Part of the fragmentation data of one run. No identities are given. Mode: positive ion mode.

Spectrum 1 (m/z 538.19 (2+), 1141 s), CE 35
279.03;12%|408.38;100%
408.89;30%|409.40;4%

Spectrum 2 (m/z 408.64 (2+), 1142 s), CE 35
279.05;100%|279.49;23%
280.01;19%

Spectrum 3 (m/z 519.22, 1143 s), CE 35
259.76;96%|260.06;100%
280.86;10%|284.00;9%
324.91;23%|356.08;8%
356.55;11%|356.81;9%
387.91;17%|388.09;11%
388.51;9%|388.97;10%
389.41;11%|389.78;9%
390.01;9%|390.55;7%
421.03;22%|421.65;81%
453.67;7%|455.31;9%
497.59;9%|510.66;8%

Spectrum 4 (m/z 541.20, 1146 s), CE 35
282.02;100%|409.31;8%
409.98;10%|410.39;8%

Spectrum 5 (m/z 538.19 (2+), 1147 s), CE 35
279.08;16%|408.37;100%
408.89;39%

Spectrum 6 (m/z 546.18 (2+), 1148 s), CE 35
286.91;5%|415.55;8%
415.88;10%|416.46;100%

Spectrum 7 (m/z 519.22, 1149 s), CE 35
259.93;100%|280.91;5%
324.49;4%|324.87;19%
356.19;7%|356.45;10%
356.82;7%|368.88;8%
379.82;4%|388.00;10%
388.47;12%|389.27;7%
389.76;4%|406.31;4%
408.36;4%|421.60;55%
445.68;5%|471.78;4%
487.88;4%|500.88;7%
501.25;7%|502.74;4%

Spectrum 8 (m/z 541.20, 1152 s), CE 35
282.00;100%|409.46;5%
409.92;6%|410.37;7%

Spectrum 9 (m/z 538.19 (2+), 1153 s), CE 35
279.04;14%|408.35;100%
408.90;26%

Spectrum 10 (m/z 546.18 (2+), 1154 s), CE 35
286.97;6%|415.46;9%
415.84;11%|416.45;100%
417.50;4%

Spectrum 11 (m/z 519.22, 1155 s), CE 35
162.84;6%|258.95;9%
259.89;100%|281.11;6%
324.81;20%|355.85;7%
356.28;7%|356.46;9%
356.67;10%|360.40;5%
387.94;12%|388.37;14%
388.87;11%|389.31;15%
389.73;6%|420.72;10%
421.58;67%|436.59;7%
437.76;5%|464.90;5%
502.27;5%|507.15;5%

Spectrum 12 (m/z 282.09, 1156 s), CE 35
184.80;83%|196.58;13%
200.89;40%|207.91;7%
210.50;4%|231.95;11%
232.13;35%|232.37;100%
235.00;37%|262.95;4%
265.27;8%

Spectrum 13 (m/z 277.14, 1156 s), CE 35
162.90;11%|259.96;100%
260.98;9%

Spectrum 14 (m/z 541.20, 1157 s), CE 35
282.01;100%|408.86;3%
409.46;6%|409.89;7%
410.41;6%

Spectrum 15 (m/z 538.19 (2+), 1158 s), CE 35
278.99;17%|279.54;3%
408.45;100%

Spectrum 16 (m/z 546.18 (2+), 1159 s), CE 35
286.95;4%|415.53;6%
416.45;100%|417.50;4%
571.79;3%

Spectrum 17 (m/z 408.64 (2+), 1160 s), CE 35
279.06;100%|279.48;21%
280.04;5%

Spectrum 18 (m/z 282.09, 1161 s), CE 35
84.68;6%|104.04;7%
173.00;39%|183.96;25%
184.89;78%|185.24;17%
200.42;7%|201.02;15%
222.68;6%|231.55;29%
232.05;5%|232.49;100%
232.85;31%|233.67;20%
234.36;16%|235.02;11%
235.95;6%|247.76;7%
250.55;17%|263.76;10%
264.14;11%|265.95;14%

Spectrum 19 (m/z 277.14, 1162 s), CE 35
139.96;3%|162.86;8%
259.96;100%|260.97;10%

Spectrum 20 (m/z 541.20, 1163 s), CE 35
282.07;100%|409.45;4%
409.96;5%|410.41;5%
410.78;4%|411.02;4%

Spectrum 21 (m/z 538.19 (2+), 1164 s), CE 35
279.06;13%|408.44;100%

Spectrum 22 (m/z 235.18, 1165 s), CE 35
85.90;100%|86.95;6%

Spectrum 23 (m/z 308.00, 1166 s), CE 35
174.87;12%|179.92;4%
180.09;4%|201.90;35%
202.90;4%|207.98;10%
208.99;9%|237.88;5%
243.91;87%|244.96;24%
265.82;61%|266.79;5%
279.91;100%|280.92;11%
288.82;4%|289.02;5%

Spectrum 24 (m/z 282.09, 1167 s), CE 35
86.18;14%|183.15;17%
184.06;26%|184.98;38%
200.49;32%|200.77;40%
201.50;22%|201.88;23%
230.35;20%|231.50;19%
232.55;100%|233.10;15%
233.32;25%|238.55;20%
239.75;29%|246.04;31%
246.69;24%|261.12;23%
261.97;14%|264.81;23%
265.14;18%|266.86;14%

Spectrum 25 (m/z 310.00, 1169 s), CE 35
112.92;4%|130.92;10%
174.91;7%|176.82;7%
201.84;10%|203.87;21%
207.95;5%|209.01;11%
210.00;4%|210.90;4%
239.92;5%|243.95;30%
244.92;16%|245.95;60%
246.92;18%|266.82;5%
267.82;64%|268.82;6%
280.95;12%|281.93;100%
282.95;13%|292.56;4%

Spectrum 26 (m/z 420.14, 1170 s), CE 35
273.01;100%|273.99;9%
401.99;12%

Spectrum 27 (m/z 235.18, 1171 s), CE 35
85.96;100%|87.00;6%

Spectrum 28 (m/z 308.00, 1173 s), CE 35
174.82;12%|179.91;4%
180.09;4%|201.88;35%
202.94;4%|207.96;11%
208.98;14%|237.81;3%
244.00;84%|244.98;22%
245.92;5%|265.87;58%
266.86;7%|279.91;100%
280.94;12%|288.96;4%

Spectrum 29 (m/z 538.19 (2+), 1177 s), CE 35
279.03;10%|408.37;100%
408.84;29%

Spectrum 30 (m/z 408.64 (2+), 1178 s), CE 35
279.03;100%|279.51;27%
279.95;6%

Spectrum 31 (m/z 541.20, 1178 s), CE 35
281.96;100%|408.83;8%
409.46;18%|409.88;26%
410.33;28%|410.90;13%

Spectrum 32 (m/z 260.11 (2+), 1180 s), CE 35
97.95;100%|98.87;6%
242.00;34%|243.05;4%

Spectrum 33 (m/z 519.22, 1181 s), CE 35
260.01;100%|357.05;3%
380.20;3%|387.99;8%
388.45;16%|388.90;10%
389.43;15%|390.13;3%
420.58;13%|421.02;28%
421.39;39%|421.72;41%
422.03;34%|469.03;3%
499.22;5%|501.66;5%
501.87;3%|503.05;25%

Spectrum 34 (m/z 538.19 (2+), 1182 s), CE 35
279.12;7%|408.46;100%

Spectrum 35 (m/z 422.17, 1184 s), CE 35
161.92;6%|209.96;17%
210.98;11%|211.35;5%
211.92;8%|224.10;6%
242.00;11%|242.29;7%
243.06;5%|243.44;5%
244.50;6%|260.08;52%
261.09;8%|290.91;100%
291.46;33%|291.89;62%
292.36;28%|292.92;40%
293.46;9%|321.71;5%
403.97;25%|404.25;8%

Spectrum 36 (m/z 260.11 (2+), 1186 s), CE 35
97.91;100%|98.93;7%
241.96;32%

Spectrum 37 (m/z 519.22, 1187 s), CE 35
259.35;4%|260.01;100%
388.31;5%|420.56;10%
421.58;54%|422.11;24%

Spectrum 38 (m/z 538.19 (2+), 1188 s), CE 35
279.05;11%|279.50;4%
408.38;100%|408.89;32%
409.39;5%

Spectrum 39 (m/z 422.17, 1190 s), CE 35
209.91;7%|210.46;4%
210.95;9%|211.40;6%
211.91;7%|241.83;6%
242.09;8%|242.40;12%
242.92;8%|243.45;6%
244.37;6%|260.00;49%
260.97;5%|290.91;100%
291.87;85%|292.49;27%
292.88;33%|293.38;8%
322.06;5%|323.91;7%
324.08;6%|404.05;14%

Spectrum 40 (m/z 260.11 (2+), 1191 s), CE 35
97.95;100%|98.96;7%
242.01;40%|242.96;4%

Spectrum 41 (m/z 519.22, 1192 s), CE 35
242.16;3%|260.01;100%
322.06;5%|357.91;6%
360.00;4%|389.38;4%
389.58;7%|389.85;5%
420.34;4%|420.54;4%
420.97;21%|421.38;44%
421.82;33%|483.73;4%
501.23;3%|503.04;3%
510.85;4%

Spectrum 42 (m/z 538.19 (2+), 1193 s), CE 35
278.97;8%|408.37;100%
408.85;24%

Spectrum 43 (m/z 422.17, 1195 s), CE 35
209.96;6%|210.92;7%
211.31;3%|211.95;7%
241.95;4%|242.33;11%
243.42;6%|244.32;4%
259.97;25%|261.00;4%
290.96;100%|291.51;26%
291.84;55%|292.42;20%
292.84;31%|293.43;6%
322.00;6%|324.00;5%
404.11;8%

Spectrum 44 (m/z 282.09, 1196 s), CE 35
149.36;15%|183.06;44%
183.86;5%|184.95;100%
185.88;3%|203.00;5%
231.87;24%|232.50;28%
263.18;3%

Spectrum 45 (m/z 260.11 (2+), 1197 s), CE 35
97.96;100%|98.95;5%
241.99;43%|242.95;5%

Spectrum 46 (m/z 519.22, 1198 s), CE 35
241.04;5%|242.13;4%
260.04;100%|281.05;5%
309.09;4%|326.04;5%
354.15;4%|358.05;6%
388.57;4%|389.34;9%
389.54;10%|390.08;11%
397.13;5%|415.33;4%
421.00;17%|421.34;28%
421.66;37%|433.13;8%
484.00;6%|500.37;6%
502.06;5%|502.99;6%

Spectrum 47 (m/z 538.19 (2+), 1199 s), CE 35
279.05;11%|408.41;100%

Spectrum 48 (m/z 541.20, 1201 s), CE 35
282.08;100%|408.98;6%
409.42;7%|410.00;16%
410.38;13%|410.89;5%

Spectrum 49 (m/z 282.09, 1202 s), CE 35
97.85;17%|97.96;14%
119.96;12%|127.12;6%
183.70;10%|184.61;25%
185.03;100%|185.86;32%
200.30;17%|200.97;29%
201.78;7%|232.37;60%
232.86;22%|233.09;33%
233.59;16%|249.32;25%
260.96;27%|262.68;6%
264.85;11%|266.14;40%

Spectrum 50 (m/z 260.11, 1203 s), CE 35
97.91;100%|98.97;5%
242.01;43%|243.05;8%

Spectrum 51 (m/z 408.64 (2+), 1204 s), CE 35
278.96;100%|279.51;22%
279.99;5%

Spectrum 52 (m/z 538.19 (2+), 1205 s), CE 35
279.03;11%|408.44;100%

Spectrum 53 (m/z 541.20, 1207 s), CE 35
282.01;100%|409.00;8%
409.37;9%|409.93;13%
410.33;14%|410.89;5%
491.10;4%|491.30;4%

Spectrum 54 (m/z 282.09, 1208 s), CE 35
151.49;32%|178.76;15%
184.58;35%|184.86;92%
184.99;100%|200.36;25%
200.50;23%|200.79;51%
203.82;16%|231.41;49%
232.04;33%|232.41;47%
232.73;26%|233.02;41%
233.99;21%|234.48;28%
240.95;15%|243.96;15%
253.23;28%|259.77;15%
264.94;31%|273.33;54%

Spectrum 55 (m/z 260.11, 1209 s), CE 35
97.94;100%|98.90;5%
241.98;34%|243.01;4%

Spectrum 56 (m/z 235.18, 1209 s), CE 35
85.95;100%|86.96;5%

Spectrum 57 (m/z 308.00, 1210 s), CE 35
174.88;13%|180.00;4%
201.89;32%|202.87;3%
207.97;12%|208.94;13%
215.88;4%|237.92;4%
243.98;82%|244.95;27%
245.99;3%|259.48;4%
265.86;63%|266.87;7%
279.91;100%|280.91;10%

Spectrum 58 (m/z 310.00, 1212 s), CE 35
130.88;19%|176.92;7%
180.00;6%|201.86;10%
202.89;6%|203.91;22%
207.95;9%|208.82;4%
209.06;8%|210.08;7%
230.50;6%|243.98;36%
244.94;25%|245.92;74%
246.83;15%|246.99;15%
266.86;7%|267.80;67%
268.77;7%|280.95;13%
281.89;100%|282.87;12%

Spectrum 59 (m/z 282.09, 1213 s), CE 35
99.05;32%|175.05;30%
184.83;50%|185.13;63%
200.04;100%|200.50;33%
202.59;27%|231.21;34%
231.45;45%|231.59;29%
231.99;31%|232.49;36%
233.13;31%|237.18;26%
242.18;69%|244.03;32%
246.05;53%|256.51;64%
259.67;27%|264.90;99%
269.73;29%|270.42;75%

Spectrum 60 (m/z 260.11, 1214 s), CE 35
97.91;100%|98.87;5%
242.08;37%|243.04;5%

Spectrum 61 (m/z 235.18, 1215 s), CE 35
85.95;100%|86.95;5%

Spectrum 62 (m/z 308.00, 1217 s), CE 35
174.96;16%|179.93;6%
201.85;35%|203.00;3%
208.07;11%|209.02;14%
215.92;4%|222.89;3%
237.96;3%|243.92;100%
244.98;30%|246.01;3%
265.81;65%|266.87;7%
279.89;89%|280.97;9%

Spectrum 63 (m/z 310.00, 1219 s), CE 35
130.91;8%|174.86;5%
176.91;8%|180.00;4%
201.81;14%|202.94;7%
203.86;20%|208.05;7%
209.04;7%|210.03;4%
211.00;4%|239.92;6%
243.91;32%|244.95;25%
245.92;57%|246.91;17%
266.82;7%|267.83;67%
268.82;7%|280.93;11%
281.92;100%|282.95;12%

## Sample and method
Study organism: Lotus japonicus
Acquired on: LTQ-FT (Thermo Fisher Scientific)
This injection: organism: Lotus japonicus; ecotype: B-129; tissue: stem
Project: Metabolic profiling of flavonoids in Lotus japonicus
